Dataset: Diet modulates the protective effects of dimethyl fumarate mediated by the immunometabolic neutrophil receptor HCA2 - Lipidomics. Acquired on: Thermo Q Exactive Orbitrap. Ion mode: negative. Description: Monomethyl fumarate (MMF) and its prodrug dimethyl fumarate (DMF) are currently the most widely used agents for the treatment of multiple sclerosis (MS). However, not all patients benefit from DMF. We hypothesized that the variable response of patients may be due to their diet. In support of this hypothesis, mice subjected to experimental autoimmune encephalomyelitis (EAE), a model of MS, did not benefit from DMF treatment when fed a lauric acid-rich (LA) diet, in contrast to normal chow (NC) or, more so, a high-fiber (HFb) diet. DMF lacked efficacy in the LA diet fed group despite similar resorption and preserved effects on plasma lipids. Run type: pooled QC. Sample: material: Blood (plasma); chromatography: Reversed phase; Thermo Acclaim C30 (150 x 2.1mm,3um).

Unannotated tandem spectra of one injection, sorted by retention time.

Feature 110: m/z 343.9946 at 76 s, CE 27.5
70.0374, 10 | 85.0588, 12 | 91.9725, 14 | 91.9776, 17 | 103.9214, 16 |
107.0967, 11 | 226.1216, 11 | 227.9844, 18 | 245.9952, 21 | 256.0157, 42 |
300.0052, 100 | 343.9947, 59

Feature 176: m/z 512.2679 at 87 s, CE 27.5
51.9117, 4 | 54.9933, 4 | 56.9209, 6 | 70.9100, 5 | 91.9741, 10 |
100.9580, 5 | 124.0272, 5 | 182.1996, 5 | 253.1107, 4 | 376.3023, 5 |
461.4123, 6 | 512.2675, 100

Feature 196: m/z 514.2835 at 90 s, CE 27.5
57.1451, 5 | 514.2844, 100

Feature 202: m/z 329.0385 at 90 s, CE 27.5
185.9725, 6 | 187.9887, 4 | 214.0041, 33 | 231.0308, 4 | 237.0196, 3 |
241.0600, 6 | 243.0304, 4 | 255.0305, 5 | 257.0457, 8 | 259.0602, 3 |
267.0298, 10 | 269.0082, 2 | 283.0249, 30 | 285.0407, 10 | 301.0354, 100 |
311.0199, 79

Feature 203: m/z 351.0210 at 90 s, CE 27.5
91.9740, 12 | 154.0132, 12 | 209.0546, 12 | 216.0206, 7 | 225.0189, 9 |
227.0538, 7 | 227.9839, 18 | 236.9830, 8 | 243.0304, 27 | 258.0294, 12 |
267.9758, 25 | 269.9911, 100 | 296.0898, 7 | 297.0015, 8 | 305.0073, 55 |
307.0316, 73 | 323.0185, 26 | 325.0312, 16

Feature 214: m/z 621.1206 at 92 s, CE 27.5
69.9625, 5 | 91.9749, 24 | 301.0326, 7 | 311.0193, 17 | 324.2417, 7 |
329.0308, 100

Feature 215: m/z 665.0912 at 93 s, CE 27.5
62.0620, 9 | 91.9762, 37 | 247.0946, 16 | 273.0729, 22 | 291.0833, 100 |
313.0646, 56 | 329.0412, 13 | 373.0018, 17 | 648.0120, 12

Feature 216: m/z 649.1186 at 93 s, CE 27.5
64.0563, 10 | 91.9765, 18 | 225.0844, 13 | 270.2549, 10 | 289.7574, 11 |
291.0857, 28 | 313.0651, 100 | 357.0284, 93 | 439.7395, 11 | 615.4307, 13

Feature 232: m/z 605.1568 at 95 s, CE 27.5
91.9719, 89 | 91.9768, 100 | 225.2592, 65 | 247.0132, 55 | 259.3259, 59 |
347.1402, 57

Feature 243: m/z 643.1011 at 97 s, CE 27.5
91.9725, 11 | 91.9781, 12 | 291.0838, 22 | 309.8331, 6 | 351.0133, 100 |
484.8795, 6

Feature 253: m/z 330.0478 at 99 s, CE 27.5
91.9729, 14 | 96.9940, 37 | 97.9934, 15 | 107.8727, 15 | 155.0161, 37 |
156.0160, 32 | 160.0007, 14 | 170.8791, 13 | 175.0224, 33 | 176.0226, 27 |
215.0074, 22 | 231.0130, 20 | 232.0132, 69 | 284.0279, 31 | 286.0455, 16 |
301.0338, 18 | 302.0372, 98 | 306.1379, 13 | 310.0428, 58 | 312.0229, 100

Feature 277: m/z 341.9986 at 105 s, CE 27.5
91.9734, 19 | 91.9793, 12 | 101.9261, 21 | 156.9680, 10 | 225.9891, 19 |
243.9996, 11 | 254.0206, 50 | 272.0300, 9 | 298.0099, 100 | 341.9999, 63

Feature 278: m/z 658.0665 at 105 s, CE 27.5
50.9964, 15 | 75.1053, 20 | 91.9767, 63 | 94.9899, 19 | 140.8217, 19 |
158.0734, 22 | 300.0060, 53 | 343.9956, 100 | 363.2837, 23 | 419.0470, 21 |
428.9890, 25 | 613.9305, 25

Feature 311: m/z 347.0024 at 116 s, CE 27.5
91.9738, 26 | 257.0087, 77 | 328.9933, 100 | 347.0025, 71

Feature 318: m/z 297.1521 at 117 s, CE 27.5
91.9749, 1 | 180.2144, 1 | 183.0131, 2 | 297.1531, 100

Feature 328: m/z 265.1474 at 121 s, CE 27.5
96.9610, 15 | 265.1481, 100

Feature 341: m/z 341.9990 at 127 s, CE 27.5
51.9019, 7 | 67.9036, 8 | 91.9756, 16 | 101.9260, 24 | 112.0867, 8 |
122.1290, 10 | 156.9685, 15 | 192.1081, 9 | 224.9813, 10 | 225.9885, 17 |
243.9987, 10 | 254.0208, 30 | 298.0103, 100 | 341.9984, 54

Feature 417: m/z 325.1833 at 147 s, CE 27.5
91.9750, 2 | 100.8724, 1 | 192.7831, 1 | 198.2303, 1 | 202.0623, 1 |
273.3091, 1 | 325.1843, 100

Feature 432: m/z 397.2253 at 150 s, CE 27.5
86.8990, 3 | 91.9739, 4 | 96.9611, 3 | 213.0524, 3 | 374.3933, 3 |
397.2267, 100

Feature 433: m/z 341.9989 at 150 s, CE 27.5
70.9383, 18 | 72.0481, 21 | 91.9775, 24 | 121.1004, 21 | 122.1475, 17 |
159.9307, 23 | 254.0208, 51 | 298.0100, 100 | 342.0002, 53

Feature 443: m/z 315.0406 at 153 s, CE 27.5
53.9971, 1 | 75.9001, 1 | 91.9762, 1 | 199.0317, 1 | 241.2887, 1 |
271.0514, 10 | 289.0615, 3 | 315.0417, 100

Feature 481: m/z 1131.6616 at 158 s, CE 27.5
91.9744, 100 | 233.2423, 18 | 303.2328, 86 | 328.2526, 20 | 420.3093, 15 |
448.9332, 16 | 528.3087, 53 | 530.0443, 18 | 627.7357, 18 | 1031.2908, 20

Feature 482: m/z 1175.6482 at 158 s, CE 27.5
91.9770, 31 | 112.9869, 100 | 262.0759, 16 | 316.0094, 18 | 376.3606, 18 |
989.1494, 20

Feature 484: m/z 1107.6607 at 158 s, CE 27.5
91.9723, 5 | 91.9775, 11 | 129.8737, 5 | 151.9429, 5 | 162.1694, 5 |
224.0697, 16 | 242.0803, 5 | 249.0355, 5 | 259.2433, 7 | 279.2326, 100 |
303.2331, 90 | 504.3102, 78 | 528.3104, 77 | 1101.3081, 6

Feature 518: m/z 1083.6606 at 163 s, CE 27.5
91.9738, 3 | 224.0703, 11 | 279.2022, 4 | 279.2329, 100 | 338.8694, 3 |
385.3881, 3 | 391.3099, 3 | 504.3105, 89 | 613.9133, 3 | 750.1264, 3

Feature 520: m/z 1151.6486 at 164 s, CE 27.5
91.9751, 29 | 112.9869, 100 | 310.3477, 11 | 504.3103, 22 | 583.9550, 14 |
584.3381, 13

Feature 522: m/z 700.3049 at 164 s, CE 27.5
58.0829, 44 | 91.9779, 100 | 206.8200, 56 | 339.1573, 52 | 484.5372, 56 |
547.3215, 56 | 678.1215, 57 | 680.5553, 67

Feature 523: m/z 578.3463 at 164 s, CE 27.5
51.0057, 4 | 58.0178, 5 | 59.0138, 7 | 91.9718, 7 | 91.9770, 16 |
165.9827, 5 | 176.1905, 6 | 224.0699, 14 | 269.8306, 7 | 279.2334, 100 |
346.2930, 7 | 504.3070, 31

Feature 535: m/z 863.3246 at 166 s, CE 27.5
91.9741, 100 | 128.0590, 59 | 181.8689, 60 | 451.3424, 63 | 481.8883, 66 |
650.1127, 67 | 779.3562, 93 | 804.7889, 68

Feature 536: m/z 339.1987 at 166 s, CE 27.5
91.9726, 4 | 91.9774, 3 | 108.9151, 3 | 109.1186, 3 | 139.1493, 4 |
339.2002, 100

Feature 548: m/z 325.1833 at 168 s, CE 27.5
60.9394, 2 | 91.9728, 3 | 168.8835, 2 | 325.1843, 100

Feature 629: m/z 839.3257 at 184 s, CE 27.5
62.5880, 19 | 91.9749, 100 | 763.2881, 23

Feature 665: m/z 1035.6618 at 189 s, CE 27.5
91.9755, 5 | 224.0700, 8 | 242.0802, 3 | 255.2332, 89 | 480.3096, 100

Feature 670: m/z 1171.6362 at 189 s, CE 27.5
91.9759, 19 | 112.9872, 100 | 123.9216, 6 | 180.9737, 8 | 461.1147, 9 |
903.8305, 7

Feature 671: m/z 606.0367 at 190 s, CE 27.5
91.9719, 76 | 91.9772, 100 | 108.8544, 46 | 142.0353, 40 | 264.1609, 42 |
383.2171, 41

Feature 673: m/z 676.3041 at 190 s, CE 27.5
55.9386, 14 | 91.9754, 100 | 235.1963, 15 | 269.1255, 17 | 385.8468, 19 |
546.8704, 16

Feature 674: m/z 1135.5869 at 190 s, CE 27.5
91.9765, 100 | 131.3905, 27 | 152.0105, 28 | 177.7038, 30 | 199.1203, 36

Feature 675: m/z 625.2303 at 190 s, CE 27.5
78.0867, 28 | 91.9751, 100 | 99.0866, 32 | 167.0040, 29 | 189.1373, 29 |
293.7666, 42 | 361.1621, 33 | 386.1562, 32 | 423.0211, 32 | 458.1118, 31 |
508.2758, 32 | 547.8100, 32

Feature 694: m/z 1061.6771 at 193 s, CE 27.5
76.1070, 5 | 91.9755, 31 | 104.1053, 6 | 125.9888, 5 | 209.1924, 6 |
209.8531, 6 | 224.0710, 17 | 255.2331, 73 | 281.2486, 90 | 480.3102, 100 |
506.3256, 94

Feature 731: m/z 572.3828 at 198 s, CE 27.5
91.9736, 3 | 91.9785, 2 | 224.0704, 10 | 242.0806, 3 | 287.2536, 3 |
287.2863, 100 | 287.3192, 3 | 512.3625, 31

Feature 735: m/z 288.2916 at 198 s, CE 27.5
91.9759, 11 | 108.8562, 4 | 232.9711, 3 | 271.7505, 4 | 288.2926, 100

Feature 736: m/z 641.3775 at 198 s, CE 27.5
91.9732, 89 | 91.9781, 99 | 112.9875, 100 | 143.1464, 66 | 370.4326, 76 |
441.1938, 81 | 549.6081, 82

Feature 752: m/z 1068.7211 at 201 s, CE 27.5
91.9737, 100 | 99.0498, 18 | 216.0694, 19 | 218.1024, 21 | 255.2324, 28 |
345.3218, 26 | 480.3093, 27 | 513.3687, 54 | 548.8972, 25 | 628.6494, 21

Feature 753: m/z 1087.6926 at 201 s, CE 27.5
91.9770, 6 | 106.1423, 6 | 113.8861, 5 | 224.0701, 10 | 281.2487, 100 |
400.3500, 6 | 506.3246, 90

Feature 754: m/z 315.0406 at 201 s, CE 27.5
91.9734, 7 | 91.9785, 3 | 156.9670, 2 | 271.0517, 14 | 289.0621, 5 |
315.0417, 100

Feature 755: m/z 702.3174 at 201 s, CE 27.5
65.0933, 30 | 91.9740, 100 | 112.9872, 39 | 114.1035, 36 | 327.0858, 54 |
329.8977, 40 | 355.2228, 40 | 517.9844, 41

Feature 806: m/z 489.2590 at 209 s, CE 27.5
89.9160, 2 | 91.9728, 4 | 91.9782, 4 | 205.1603, 3 | 220.0601, 2 |
283.1107, 5 | 387.9900, 2 | 489.2602, 100

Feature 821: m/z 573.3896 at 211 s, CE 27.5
53.9422, 2 | 91.9762, 10 | 127.0615, 3 | 224.0703, 12 | 242.0807, 5 |
288.2928, 100 | 372.3332, 3 | 513.3679, 31

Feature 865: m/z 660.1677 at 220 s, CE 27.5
66.9096, 6 | 80.0561, 6 | 91.9757, 15 | 511.1592, 23 | 526.1819, 25 |
570.1741, 26 | 602.1628, 100 | 615.3921, 8

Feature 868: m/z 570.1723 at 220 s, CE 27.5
91.9763, 92 | 511.1592, 100 | 526.1856, 68 | 553.0499, 30

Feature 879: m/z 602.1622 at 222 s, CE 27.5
52.0600, 47 | 73.1082, 61 | 91.9749, 98 | 172.0436, 68 | 283.1444, 63 |
294.0880, 78 | 344.1954, 70 | 510.6100, 87 | 533.6758, 66 | 602.1607, 100

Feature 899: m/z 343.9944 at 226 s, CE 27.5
83.8822, 4 | 87.9257, 5 | 89.0527, 4 | 91.9757, 15 | 100.1289, 4 |
103.9216, 18 | 104.9291, 13 | 158.9635, 13 | 227.9847, 20 | 245.9951, 14 |
256.0151, 45 | 274.0261, 10 | 300.0052, 100 | 343.9952, 62

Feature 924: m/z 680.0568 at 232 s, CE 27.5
91.9715, 59 | 91.9775, 96 | 139.0509, 31 | 294.9944, 62 | 369.0130, 100 |
413.0021, 62

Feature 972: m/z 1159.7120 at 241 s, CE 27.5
91.9768, 16 | 100.8915, 2 | 109.1118, 2 | 112.9871, 100 | 224.7775, 3 |
283.2638, 14 | 344.7876, 3 | 487.5209, 3 | 508.3405, 17 | 561.5872, 3 |
566.5035, 3 | 619.0859, 3 | 630.6528, 3 | 667.6976, 3 | 1100.1083, 3 |
1112.6749, 3 | 1120.6230, 3

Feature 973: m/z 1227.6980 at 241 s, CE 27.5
90.9781, 3 | 91.9771, 12 | 112.9871, 100 | 119.9520, 3 | 180.9751, 5 |
249.1055, 4 | 283.2661, 5 | 336.2820, 4 | 508.3393, 6 | 1140.8271, 5

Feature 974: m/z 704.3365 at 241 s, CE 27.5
59.0340, 12 | 89.9833, 15 | 90.9098, 14 | 91.9763, 100 | 112.9869, 31 |
144.8109, 18 | 200.0435, 19 | 245.0571, 16 | 352.2822, 17

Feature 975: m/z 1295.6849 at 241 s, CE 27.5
91.9735, 16 | 91.9787, 7 | 112.9871, 100 | 156.1302, 6 | 180.9742, 7 |
739.8758, 6 | 934.8945, 8

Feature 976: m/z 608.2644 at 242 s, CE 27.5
78.9596, 41 | 79.9748, 33 | 80.8693, 30 | 91.9778, 100 | 200.8688, 35 |
374.3077, 42 | 564.2809, 88

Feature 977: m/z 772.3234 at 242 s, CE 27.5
91.9725, 100 | 91.9785, 59 | 103.9865, 41 | 139.0488, 39 | 409.1534, 44 |
543.9932, 47

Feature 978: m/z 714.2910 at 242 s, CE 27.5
91.9719, 68 | 91.9772, 100 | 286.8537, 44 | 361.2224, 45 | 598.5718, 46

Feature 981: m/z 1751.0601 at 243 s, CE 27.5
135.0245, 48 | 195.6753, 64 | 209.7968, 58 | 232.4989, 62 | 280.1634, 59 |
283.2668, 100 | 341.4398, 81 | 369.0622, 92

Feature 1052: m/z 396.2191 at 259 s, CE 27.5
84.1189, 2 | 91.9767, 4 | 206.2104, 2 | 396.2178, 100

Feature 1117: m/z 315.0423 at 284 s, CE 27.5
140.9517, 1 | 271.0517, 14 | 289.0629, 4 | 315.0419, 100
